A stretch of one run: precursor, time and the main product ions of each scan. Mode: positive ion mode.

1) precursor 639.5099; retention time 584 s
BIG PEAKS, over 50%: m/z 450.2180, 452.2174, 639.5079
MID-SIZE PEAKS, 10 to 50%: m/z 246.1846, 283.2621, 311.2889, 360.2469, 451.2192, 453.2099, 636.5220, 637.4639, 637.5097
SMALL PEAKS, up to 10%: m/z 175.0968, 177.0468, 238.0936, 240.0900, 284.2667, 421.2232

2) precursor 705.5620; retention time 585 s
BIG PEAKS, over 50%: m/z 705.5632
MID-SIZE PEAKS, 10 to 50%: m/z 450.2168, 702.5369, 703.5322
SMALL PEAKS, up to 10%: m/z 246.1792, 269.1462, 321.1464, 360.2520, 371.2510, 421.2283, 451.2189, 452.2203, 453.2249, 454.2220, 489.3319, 639.5082, 701.5445, 702.4418

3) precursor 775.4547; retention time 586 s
BIG PEAKS, over 50%: m/z 421.2311, 450.2173
MID-SIZE PEAKS, 10 to 50%: m/z 146.9805, 246.1838, 321.1422, 377.2043, 422.2295, 451.2222, 452.2161
SMALL PEAKS, up to 10%: m/z 184.0730, 221.0548, 378.2087, 423.2305, 424.2222, 432.2097, 453.2177, 772.5112

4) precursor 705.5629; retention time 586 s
BIG PEAKS, over 50%: m/z 705.5615
MID-SIZE PEAKS, 10 to 50%: m/z 450.2197, 702.5391
SMALL PEAKS, up to 10%: m/z 184.0695, 246.1806, 269.1479, 321.1382, 360.2502, 371.2488, 378.2672, 421.2310, 451.2242, 452.2151, 453.2199, 510.2732, 701.5142, 701.5378, 703.5255

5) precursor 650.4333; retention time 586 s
BIG PEAKS, over 50%: m/z 450.2167
MID-SIZE PEAKS, 10 to 50%: m/z 246.1857, 451.2205, 452.2179, 648.4976
SMALL PEAKS, up to 10%: m/z 264.2654, 453.2223, 647.5208

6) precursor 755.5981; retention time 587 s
BIG PEAKS, over 50%: m/z 184.0715, 755.5974
MID-SIZE PEAKS, 10 to 50%: m/z 355.2818, 450.2159, 635.4034, 753.5060
SMALL PEAKS, up to 10%: m/z 146.9790, 185.0695, 371.2523, 421.2281, 451.2174, 452.2128, 468.2205, 510.2718, 668.3844, 753.6024

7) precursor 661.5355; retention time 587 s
BIG PEAKS, over 50%: m/z 661.5349
MID-SIZE PEAKS, 10 to 50%: m/z 658.5090
SMALL PEAKS, up to 10%: m/z 246.1837, 269.1538, 343.2883, 346.2399, 371.2552, 421.2130, 421.2395, 450.2183, 451.2224, 452.2187, 453.2191, 501.3250, 658.3893, 658.4485, 659.3951, 659.5090

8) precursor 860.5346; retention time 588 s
BIG PEAKS, over 50%: m/z 450.2177, 860.5409
MID-SIZE PEAKS, 10 to 50%: m/z 246.1840, 421.2325, 451.2198, 452.2171, 460.4512, 465.2564, 510.2635, 692.3430, 748.4114, 804.4847, 857.6612, 858.6724
SMALL PEAKS, up to 10%: m/z 146.9785, 367.2576, 423.3223, 438.2141

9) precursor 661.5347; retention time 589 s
BIG PEAKS, over 50%: m/z 661.5355
SMALL PEAKS, up to 10%: m/z 246.1848, 283.2609, 346.2300, 371.2573, 421.2310, 450.2188, 451.2171, 452.2144, 453.2180, 454.2263, 630.3546, 630.4064, 658.3877, 658.5090, 659.3796, 659.4393, 659.5067

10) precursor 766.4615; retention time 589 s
BIG PEAKS, over 50%: m/z 450.2172
MID-SIZE PEAKS, 10 to 50%: m/z 184.0730, 451.2201, 452.2191, 501.3324, 519.3456
SMALL PEAKS, up to 10%: m/z 246.1865, 271.1602, 299.2335, 421.2316, 453.2215, 487.3191, 520.3496, 707.4991, 763.6100

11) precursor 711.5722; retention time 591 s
BIG PEAKS, over 50%: m/z 450.2174, 711.5731
MID-SIZE PEAKS, 10 to 50%: m/z 451.2217, 452.2164, 506.2798
SMALL PEAKS, up to 10%: m/z 246.1822, 290.2108, 421.2301, 453.2229, 510.2759, 709.5547

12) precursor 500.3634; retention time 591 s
BIG PEAKS, over 50%: m/z 296.3288
MID-SIZE PEAKS, 10 to 50%: m/z 102.1244, 170.0717, 205.0395, 207.0368, 297.3322
SMALL PEAKS, up to 10%: m/z 152.0621, 169.0634, 187.0287, 206.0445, 217.0396

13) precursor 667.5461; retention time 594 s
BIG PEAKS, over 50%: m/z 667.5468
SMALL PEAKS, up to 10%: m/z 219.1723, 246.1819, 269.1451, 311.2928, 346.2306, 421.2338, 450.2147, 451.2213, 452.2238, 453.2155, 464.3460, 495.2585, 496.2643, 552.3102, 553.3447, 664.5405, 665.5338

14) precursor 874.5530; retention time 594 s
BIG PEAKS, over 50%: m/z 450.2180, 762.4293, 874.5538
MID-SIZE PEAKS, 10 to 50%: m/z 146.9814, 325.2164, 437.3428, 438.2193, 451.2203, 452.2196, 650.3010, 651.3062, 652.3016, 656.3883, 668.3905, 669.3916, 763.4336, 764.4238, 808.5833

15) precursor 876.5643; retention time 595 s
BIG PEAKS, over 50%: m/z 874.5534, 876.5651
MID-SIZE PEAKS, 10 to 50%: m/z 450.2176, 452.2212, 762.4293
SMALL PEAKS, up to 10%: m/z 146.9798, 438.2193, 451.2217, 453.2208, 466.2155, 526.2689, 650.3034, 656.3823, 668.3866, 763.4319, 764.4329, 808.5812, 810.5936

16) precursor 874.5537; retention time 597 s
BIG PEAKS, over 50%: m/z 874.5532
MID-SIZE PEAKS, 10 to 50%: m/z 450.2172
SMALL PEAKS, up to 10%: m/z 246.1849, 438.2173, 440.2174, 451.2224, 452.2166, 453.2207, 612.4054, 650.3042, 656.3848, 657.3911, 668.3881, 669.3878, 670.3879, 762.4312, 763.4302, 764.4282

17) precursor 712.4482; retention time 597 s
BIG PEAKS, over 50%: m/z 450.2166
MID-SIZE PEAKS, 10 to 50%: m/z 451.2200, 452.2162
SMALL PEAKS, up to 10%: m/z 246.1839, 453.2203

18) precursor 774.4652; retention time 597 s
BIG PEAKS, over 50%: m/z 421.2299, 450.2166
MID-SIZE PEAKS, 10 to 50%: m/z 377.2035, 422.2333, 451.2202, 452.2159, 770.6174
SMALL PEAKS, up to 10%: m/z 146.9812, 246.1820, 321.1434, 453.2215, 510.2750, 771.6215

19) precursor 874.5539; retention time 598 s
BIG PEAKS, over 50%: m/z 874.5546
MID-SIZE PEAKS, 10 to 50%: m/z 450.2181
SMALL PEAKS, up to 10%: m/z 246.1836, 438.2184, 439.2229, 440.2145, 451.2213, 452.2159, 453.2162, 656.3862, 657.3892, 668.3897, 669.3914, 762.4297, 763.4326, 764.4301

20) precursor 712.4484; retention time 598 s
BIG PEAKS, over 50%: m/z 450.2175
MID-SIZE PEAKS, 10 to 50%: m/z 451.2216, 452.2161
SMALL PEAKS, up to 10%: m/z 246.1848, 453.2202

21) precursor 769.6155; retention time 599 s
BIG PEAKS, over 50%: m/z 769.6163
MID-SIZE PEAKS, 10 to 50%: m/z 450.2166
SMALL PEAKS, up to 10%: m/z 184.0730, 269.1487, 270.1540, 346.2373, 421.2280, 452.2196, 489.3282, 490.3325, 510.2766, 519.3410, 520.3488, 562.4226, 656.3900, 766.5137, 767.5190, 767.6109

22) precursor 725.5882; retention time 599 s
BIG PEAKS, over 50%: m/z 725.5889
MID-SIZE PEAKS, 10 to 50%: m/z 685.4367
SMALL PEAKS, up to 10%: m/z 421.2344, 422.2207, 450.2191, 451.2240, 452.2163, 510.2793, 588.5316, 589.5382, 686.4366, 687.4396, 722.5661, 723.5740

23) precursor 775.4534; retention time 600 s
BIG PEAKS, over 50%: m/z 421.2286, 450.2159
MID-SIZE PEAKS, 10 to 50%: m/z 321.1426, 377.2043, 422.2340, 451.2185, 452.2152, 510.2741, 512.2752
SMALL PEAKS, up to 10%: m/z 146.9799, 184.0725, 246.1825, 378.2077, 453.2211, 511.2820, 513.2766, 595.4714, 772.5278

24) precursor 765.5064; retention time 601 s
BIG PEAKS, over 50%: m/z 184.0717, 269.1488, 450.2174, 519.3434, 765.5061
MID-SIZE PEAKS, 10 to 50%: m/z 185.0746, 270.1548, 283.2614, 438.2071, 466.2148, 489.3321, 490.3359, 520.3469, 656.3836, 735.4973, 736.4875, 763.5558
SMALL PEAKS, up to 10%: m/z 451.2231

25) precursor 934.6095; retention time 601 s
BIG PEAKS, over 50%: m/z 934.6100
SMALL PEAKS, up to 10%: m/z 421.2323, 450.2114, 451.2238, 452.2144, 466.2140, 498.2704, 510.2737, 511.2782, 512.2750, 579.4872, 654.3676, 666.4495, 667.4453, 822.4801, 931.6913, 932.5960, 932.6961

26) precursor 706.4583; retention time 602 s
BIG PEAKS, over 50%: m/z 450.2169
MID-SIZE PEAKS, 10 to 50%: m/z 451.2195, 452.2151
SMALL PEAKS, up to 10%: m/z 246.1823, 453.2198

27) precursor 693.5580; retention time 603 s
BIG PEAKS, over 50%: m/z 693.5579
MID-SIZE PEAKS, 10 to 50%: m/z 421.2308, 450.2159
SMALL PEAKS, up to 10%: m/z 246.1812, 269.1392, 299.1824, 321.1476, 341.2730, 421.1404, 422.2344, 451.1639, 451.2226, 452.2113, 453.1614, 453.2044, 690.5317, 691.4242, 691.5226

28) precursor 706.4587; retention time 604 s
BIG PEAKS, over 50%: m/z 450.2170
MID-SIZE PEAKS, 10 to 50%: m/z 451.2228, 452.2163
SMALL PEAKS, up to 10%: m/z 246.1832, 421.2289, 453.2189

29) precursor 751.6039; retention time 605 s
BIG PEAKS, over 50%: m/z 751.6052
MID-SIZE PEAKS, 10 to 50%: m/z 355.2769
SMALL PEAKS, up to 10%: m/z 184.0737, 269.1503, 421.2288, 422.2352, 450.2137, 452.2034, 466.2193, 505.3330, 510.2784, 511.2769, 512.2595, 642.3563, 694.3564, 748.5538, 749.5354, 749.5804

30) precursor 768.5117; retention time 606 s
BIG PEAKS, over 50%: m/z 450.2170, 656.3855, 768.5120
MID-SIZE PEAKS, 10 to 50%: m/z 246.1840, 331.2973, 438.2172, 451.2213, 452.2180, 510.2747, 544.2581, 657.3894, 658.3850, 659.3893
SMALL PEAKS, up to 10%: m/z 184.0726, 332.3004, 439.2202, 440.2146, 545.2670

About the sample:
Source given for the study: animalia
Instrument: maXis
Preparation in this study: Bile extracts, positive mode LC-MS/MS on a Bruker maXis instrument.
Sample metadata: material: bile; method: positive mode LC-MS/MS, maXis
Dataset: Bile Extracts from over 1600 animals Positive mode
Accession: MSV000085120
